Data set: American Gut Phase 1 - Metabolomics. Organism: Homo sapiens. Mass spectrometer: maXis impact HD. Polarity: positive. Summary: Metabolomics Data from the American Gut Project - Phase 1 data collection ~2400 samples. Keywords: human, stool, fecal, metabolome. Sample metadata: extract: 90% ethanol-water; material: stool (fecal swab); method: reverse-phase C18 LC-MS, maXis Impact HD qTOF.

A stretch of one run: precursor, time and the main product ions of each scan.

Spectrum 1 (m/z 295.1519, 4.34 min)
above 50% of base peak: m/z 295.153
below 15%: m/z 235.131	170.090	190.164	261.125	268.859	260.942	216.082	239.104	248.013	273.137	84.964	153.123	172.126	135.119	155.107	272.921	81.071	137.947	237.111	226.023	135.008	218.860	107.084	231.000

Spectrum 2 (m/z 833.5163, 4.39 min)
above 50% of base peak: m/z 429.261	427.246
15-50%: m/z 430.265	428.248	407.279
below 15%: m/z 833.517	353.249	389.270	447.270	408.284	831.504	424.303	628.379	371.255

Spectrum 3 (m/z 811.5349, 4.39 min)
above 50% of base peak: m/z 407.279	353.247
15-50%: m/z 389.268	405.266	408.281	371.258	387.255	243.138	369.242	354.251
below 15%: m/z 335.237	307.241	406.267	372.264	390.271	351.230	388.256	197.131	245.154	409.286	213.165	370.244	336.238	209.119	323.234	199.148	244.140

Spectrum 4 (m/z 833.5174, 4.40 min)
above 50% of base peak: m/z 429.261	427.246
15-50%: m/z 430.265	407.279
below 15%: m/z 833.518	428.248	353.248	389.271	424.305	408.286	354.249	447.271	371.260	628.388

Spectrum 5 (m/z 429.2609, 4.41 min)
above 50% of base peak: m/z 429.261
15-50%: m/z 427.245
below 15%: m/z 366.198	275.228	369.246	267.123

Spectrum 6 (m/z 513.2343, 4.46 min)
above 50% of base peak: m/z 513.230
15-50%: m/z 510.359	453.221
below 15%: m/z 451.197	481.279	485.302	216.116	202.202	511.238	355.219	137.097	511.361	191.144	241.142	263.147	377.202	331.146	393.125	394.204	103.074	148.121	165.082	196.123	394.278	493.906	177.976	377.105	378.099

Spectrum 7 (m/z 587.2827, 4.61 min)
above 50% of base peak: m/z 587.284
15-50%: m/z 299.141	240.121
below 15%: m/z 300.159	175.090	585.283	469.254	297.134	301.158	489.299	300.141	221.062	123.117	229.137	302.159	525.224	529.002	229.193	491.848	199.119	225.038	298.130	311.152	239.116	449.162	169.018	290.168	359.198

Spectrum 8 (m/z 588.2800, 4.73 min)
above 50% of base peak: m/z 299.139	588.289
15-50%: m/z 300.142
below 15%: m/z 239.114	257.132	240.127	455.248	227.120	213.098	282.128	454.232	391.186	271.142	301.146	255.145	198.112

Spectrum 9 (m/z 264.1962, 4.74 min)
above 50% of base peak: m/z 121.063	138.091	264.194
15-50%: m/z 258.971
below 15%: m/z 143.092	97.991	128.963	133.099	241.170	237.154	167.073	245.083	122.062

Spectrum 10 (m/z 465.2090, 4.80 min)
above 50% of base peak: m/z 465.210
15-50%: m/z 405.192
below 15%: m/z 213.165	145.101	416.497	344.342	325.197	265.175	435.137	80.951	113.094	172.974	462.338	233.090	389.238	241.129	147.114	171.116	337.247	355.267	134.098	196.127	275.109	221.142	91.048	135.114	181.120	349.256

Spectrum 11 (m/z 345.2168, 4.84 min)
above 50% of base peak: m/z 345.218
15-50%: m/z 285.197	284.204	184.074	206.067
below 15%: m/z 219.075	162.054	199.088	205.064	173.073	161.070	343.133	147.054	155.075	343.265	144.045	343.206	325.191	147.123	195.141	225.163	301.218	170.867	172.031	216.182	300.171	327.210	246.173

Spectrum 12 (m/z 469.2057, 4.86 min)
above 50% of base peak: m/z 469.205
15-50%: m/z 131.083
below 15%: m/z 467.222	147.119	409.181	467.279	149.134	145.105	407.217	466.202	338.234	173.095	453.315	132.849	410.037	452.307	179.086	169.102	171.081	111.114	154.123	414.306	424.324	95.080	223.165	289.139	299.241	416.303

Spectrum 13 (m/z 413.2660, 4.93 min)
above 50% of base peak: m/z 413.268
below 15%: m/z 128.992	345.116	303.105	231.126	149.132	248.238	384.760	273.223	353.218	119.086	239.087	351.169	411.116	411.202	258.174	269.116	274.966	141.130	225.006	252.085	279.107	406.149	278.007	322.011	411.159	227.251	232.871

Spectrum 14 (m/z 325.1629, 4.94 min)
above 50% of base peak: m/z 325.163
15-50%: m/z 265.144	323.174
below 15%: m/z 123.118	282.140	107.086	140.889	266.149	301.025	93.068	215.086	277.006	132.085	250.996	275.048	109.103	163.113	167.966	309.255

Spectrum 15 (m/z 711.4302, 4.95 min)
above 50% of base peak: m/z 413.264
15-50%: m/z 414.265
below 15%: m/z 588.331	127.082	321.161	606.225	530.649	640.250	606.364	673.102	178.127	542.976	169.097	269.163	323.161	489.977	518.987	623.307	701.381	357.269	363.137	375.176	613.855	693.224	591.228	95.057	203.103	307.012

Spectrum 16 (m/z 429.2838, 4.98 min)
above 50% of base peak: m/z 429.285
below 15%: m/z 136.065	145.107	427.150	270.249	121.112	392.778	121.066	286.193	133.059	123.078	127.056	157.113	193.126	326.989	107.085	137.043	147.079	172.943	188.927	412.293	87.062	384.140	374.238	309.026	373.271	325.154	339.258

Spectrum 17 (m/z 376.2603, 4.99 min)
above 50% of base peak: m/z 376.257
15-50%: m/z 357.279
below 15%: m/z 251.071	358.283	133.085	107.083	202.163	288.061	177.161	277.900	329.190	201.164	231.117	229.148	293.203	308.089	147.030	208.148	359.250	215.178	297.178	227.201	277.008	297.248	85.062	239.163	284.215	337.113

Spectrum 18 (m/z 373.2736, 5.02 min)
above 50% of base peak: m/z 355.264	373.275
15-50%: m/z 337.250	356.265	133.099
below 15%: m/z 357.277	199.147	145.101	319.241	175.113	213.170	119.086	147.119	241.210	338.256	261.179	183.113	177.162	176.115	223.142	143.086	107.086	203.143	189.130	214.178	161.123	81.068	93.066

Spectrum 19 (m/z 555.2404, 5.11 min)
above 50% of base peak: m/z 553.263	555.243
15-50%: m/z 173.132	493.238
below 15%: m/z 131.092	433.223	523.348	174.138	226.878	378.857	401.741	176.988	253.154	519.265	541.382	157.103	335.145	433.166	149.094	511.104	164.090	233.150	298.194	159.114	179.102	135.117	303.144	463.235

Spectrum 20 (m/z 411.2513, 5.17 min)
above 50% of base peak: m/z 411.252
15-50%: m/z 409.223
below 15%: m/z 351.178	349.197	289.173	119.086	408.743	149.128	395.288	123.117	409.125	133.085	150.133	254.141	115.052	280.208	135.117	221.115	276.999	121.100	213.169	369.234	408.788	136.089	103.046	117.059	287.204	121.068

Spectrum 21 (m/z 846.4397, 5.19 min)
above 50% of base peak: m/z 415.211
15-50%: m/z 437.192	119.084	135.080	432.239	416.213	281.138
below 15%: m/z 433.250	136.084	438.196	147.066	843.423	120.087	410.241	279.125

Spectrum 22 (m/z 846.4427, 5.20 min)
above 50% of base peak: m/z 415.208	119.085	432.239
15-50%: m/z 437.191	416.212	281.137	135.081
below 15%: m/z 433.246	129.067	417.231	120.085	415.165	151.050	534.329	357.149	436.297	432.297	542.574	140.026	709.336	434.250	543.250	147.067	843.059	282.154	694.663	844.499

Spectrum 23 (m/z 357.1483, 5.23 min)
above 50% of base peak: m/z 357.146
15-50%: m/z 355.260
below 15%: m/z 333.203	183.139	123.079	299.212	334.184	149.135	163.113	223.127	177.020	227.178	332.171	328.108	337.206	254.208	255.176

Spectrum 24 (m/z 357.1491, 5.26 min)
above 50% of base peak: m/z 357.146
below 15%: m/z 355.256	262.194	312.105	159.113	294.250	215.045	278.123	133.102	269.154	332.205	271.171	254.177	171.039	316.075	177.161	355.168	200.118	288.927	341.244	314.195

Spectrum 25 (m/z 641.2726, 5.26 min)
above 50% of base peak: m/z 641.281
15-50%: m/z 639.293	199.149	581.261
below 15%: m/z 639.380	521.243	578.263	582.257	93.074	276.844	186.142	428.184	145.100	519.252	157.103	283.097	204.146	415.262	572.158	257.182	580.312	638.260	345.246	355.115	393.205	487.306	121.066	586.380

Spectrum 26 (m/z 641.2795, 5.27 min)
above 50% of base peak: m/z 641.281	639.298
15-50%: m/z 581.261	259.168
below 15%: m/z 199.148	638.291	400.218	145.024	579.272	519.246	582.159	145.097	147.086	225.130	129.968	188.107	197.187	565.118	582.266	92.057	133.098	623.285	150.952	155.088	460.238	617.292	317.251	459.235

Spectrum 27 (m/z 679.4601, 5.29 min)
above 50% of base peak: m/z 679.461
below 15%: m/z 357.151	677.355	648.705	524.035	335.162	677.278	675.502	117.091	281.160	387.201	659.380	95.081	296.195	676.518	315.228	419.241	561.312	677.235	146.994	627.413	333.205	357.122	676.770	677.417	587.296	371.235	391.156

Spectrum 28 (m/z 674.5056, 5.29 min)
above 50% of base peak: m/z 674.511
15-50%: m/z 357.144	117.093	641.069	407.298	359.141	123.043	273.187	233.188
below 15%: m/z 122.108	389.222	633.362	663.733	658.475	401.275	135.121	395.225	563.381	115.075	657.476	433.274	118.092	327.179	356.068	495.269	655.244	672.340	95.084

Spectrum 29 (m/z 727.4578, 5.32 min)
above 50% of base peak: m/z 415.282
15-50%: m/z 433.290
below 15%: m/z 416.280	434.297	725.351	589.346	335.168	358.299	435.298	689.419	724.299	353.178	371.991	335.221	417.276	441.160	181.121	439.218	398.280

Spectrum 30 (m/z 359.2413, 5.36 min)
above 50% of base peak: m/z 357.279	359.240
15-50%: m/z 357.148
below 15%: m/z 339.269	121.100	147.114	175.150	177.163	321.256	135.110	261.184	95.086	357.232	181.122	201.166	340.280	275.200	221.159	109.100	233.161	241.196	351.232	249.187	149.129

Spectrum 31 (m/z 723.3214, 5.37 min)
above 50% of base peak: m/z 357.276	723.321	415.291
15-50%: m/z 433.288	358.281	215.181	665.319	410.325	201.164
below 15%: m/z 376.285	215.149	547.834	660.046	223.147	644.023	416.285	661.562	333.174	664.280	318.184	357.236	87.042	177.113	195.135	217.098	381.181	255.009	301.216

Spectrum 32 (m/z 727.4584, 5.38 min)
above 50% of base peak: m/z 415.283
15-50%: m/z 416.285	433.296
below 15%: m/z 725.331	413.270	357.280	724.319	434.298	337.100	358.285	335.221

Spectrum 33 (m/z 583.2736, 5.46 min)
above 50% of base peak: m/z 583.274
15-50%: m/z 581.294	523.247
below 15%: m/z 469.168	201.162	202.167	101.060	463.232	331.956	239.150	464.235	405.215	463.266	580.279	147.119	213.131	242.292	92.057	295.071	322.218	343.189	401.250	524.241	580.405	403.208	119.084	148.123	581.629

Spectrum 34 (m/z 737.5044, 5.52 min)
above 50% of base peak: m/z 737.503
below 15%: m/z 417.227	730.864	93.072	735.428	297.182	209.135	166.090	179.106	420.179	141.978	221.132	679.279	711.901	169.124	734.065	681.335	597.306	98.019	195.123	734.575	413.220	171.114	273.126	415.281	217.147	319.145	353.192

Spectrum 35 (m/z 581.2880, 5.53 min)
above 50% of base peak: m/z 581.295
15-50%: m/z 521.270	461.251	543.355	523.251	463.240
below 15%: m/z 159.094	131.087	188.075	97.103	501.267	205.097	519.266	95.088	260.213	118.084	343.189	562.374	217.163	401.221	579.279	277.181	535.237	201.167	261.178	401.177	459.279	547.369

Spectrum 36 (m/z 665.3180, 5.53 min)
above 50% of base peak: m/z 665.312
15-50%: m/z 605.296	163.141	485.241	547.295
below 15%: m/z 637.996	606.304	159.118	155.087	281.203	663.357	483.323	578.870	247.133	603.306	279.141	107.083	625.825	350.170	361.732	256.211	340.294	557.997	567.380	570.179	191.175	191.141	663.397

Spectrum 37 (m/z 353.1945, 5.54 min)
above 50% of base peak: m/z 353.194
15-50%: m/z 293.171
below 15%: m/z 151.150	331.205	209.956	351.300	351.176	193.085	159.017	137.060	294.183	277.172	292.202	293.141	128.069	313.181

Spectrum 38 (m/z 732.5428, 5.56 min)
above 50% of base peak: m/z 732.537	117.089
15-50%: m/z 99.079	715.525	497.154	233.172	491.294	466.362	419.195	371.160	536.216	291.211	81.029	248.127	430.245	677.798	309.221	170.105	175.132	333.156	586.735	213.114	407.300	134.963	335.689	431.256	383.153
below 15%: m/z 199.111

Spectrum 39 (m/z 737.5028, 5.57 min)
above 50% of base peak: m/z 737.504
below 15%: m/z 734.553	657.292	680.296	603.168	733.530	734.084	735.107	721.485	203.111	322.190	327.206	503.129	90.091	712.389	734.416	183.115	87.042	171.153	199.109	315.194	381.206	425.307	442.199	534.317	718.539	120.086	298.183

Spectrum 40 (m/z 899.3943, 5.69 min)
above 50% of base peak: m/z 899.389
15-50%: m/z 897.418	337.219	840.390	837.383	839.362
below 15%: m/z 840.274	139.075	457.242	896.431	211.120	539.263	779.359	895.433	595.309	895.385	818.399	838.372	155.080	841.350	304.144	419.148	557.286	733.335	158.959	196.075	223.150	278.192

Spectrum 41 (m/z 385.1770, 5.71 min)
above 50% of base peak: m/z 385.179
below 15%: m/z 383.160	383.206	266.711	360.220	201.163	135.106	106.052	129.098	239.088	247.172	383.325	383.283	149.133	175.130	365.322	257.154	237.165	320.112

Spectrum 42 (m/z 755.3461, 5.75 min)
above 50% of base peak: m/z 755.351	753.364	695.326
15-50%: m/z 575.265	693.352
below 15%: m/z 751.342	752.375	694.323	694.367	455.244	696.327	514.283	693.668	543.294	635.288	279.222	371.163	517.289	633.328	453.277	169.098	731.345	697.324	535.765	574.290	395.221	636.325	255.224

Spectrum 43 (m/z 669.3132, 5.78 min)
above 50% of base peak: m/z 669.308
15-50%: m/z 227.181
below 15%: m/z 609.281	667.332	549.267	666.307	133.084	171.115	369.207	489.244	157.101	287.197	610.292	131.083	245.191	185.133	550.271	480.690	313.841	245.137	359.224	341.214	137.091	429.218	232.129	327.220	547.271	152.116

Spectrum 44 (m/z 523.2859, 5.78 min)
above 50% of base peak: m/z 523.291
15-50%: m/z 203.175	465.241	383.236	405.218
below 15%: m/z 464.274	95.087	190.126	521.281	506.328	345.139	149.135	257.952	403.213	520.795	213.245	345.188	105.071	399.185	174.132	202.079	263.197	323.218	369.230	444.259	205.165	488.338	147.116

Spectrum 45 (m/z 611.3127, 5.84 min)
above 50% of base peak: m/z 551.284	609.326	608.373	549.300
15-50%: m/z 491.254	490.299	489.279	550.301	432.245	229.189	369.236	581.006	608.303	429.221	574.318	185.060	147.113	177.004	431.253	137.097	152.064
below 15%: m/z 135.124	355.079	404.109	289.226	586.075	563.069	429.253

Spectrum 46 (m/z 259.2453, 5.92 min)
above 50% of base peak: m/z 230.246	240.233
15-50%: m/z 259.247	231.253
below 15%: m/z 241.239	240.269	145.134	212.236

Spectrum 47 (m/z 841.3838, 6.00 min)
above 50% of base peak: m/z 841.387
15-50%: m/z 839.396
below 15%: m/z 781.362	541.279	279.211	601.298	721.350	779.384	501.280	661.322	781.319	400.246	783.370	838.398	782.362	837.470	133.083	145.105	361.218	722.333	421.241	481.259	839.467	339.229	422.237	542.283	237.166	599.288

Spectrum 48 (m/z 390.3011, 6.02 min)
above 50% of base peak: m/z 390.303
15-50%: m/z 175.145
below 15%: m/z 195.136	218.172	354.276	133.101	187.157	85.029	388.256	205.094	333.209	111.077	185.127	243.208	121.062	203.173	153.043	162.141	330.148	233.184	143.082	197.128	357.276	177.126	184.936

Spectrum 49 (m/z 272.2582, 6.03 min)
above 50% of base peak: m/z 272.260	230.248
below 15%: m/z 231.251	212.239	254.255	213.242	175.147

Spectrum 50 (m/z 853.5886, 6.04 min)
above 50% of base peak: m/z 853.592
below 15%: m/z 674.366	615.324	178.127	849.648	133.086	365.307	620.360	794.370	212.269	225.190	553.290	639.352	175.150	273.183	671.425	793.369	812.277	851.768	637.240	735.365	849.595	174.124	243.165	491.257	617.330	850.964	89.059

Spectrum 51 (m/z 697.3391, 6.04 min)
above 50% of base peak: m/z 697.342
15-50%: m/z 695.365	637.322	577.297
below 15%: m/z 517.278	638.323	457.254	575.322	635.344	578.302	121.100	636.353	185.135	397.243	458.266	297.193	142.075	390.472	358.242	399.191	671.417	645.400	313.255	169.131	337.213	300.207	199.152	221.118
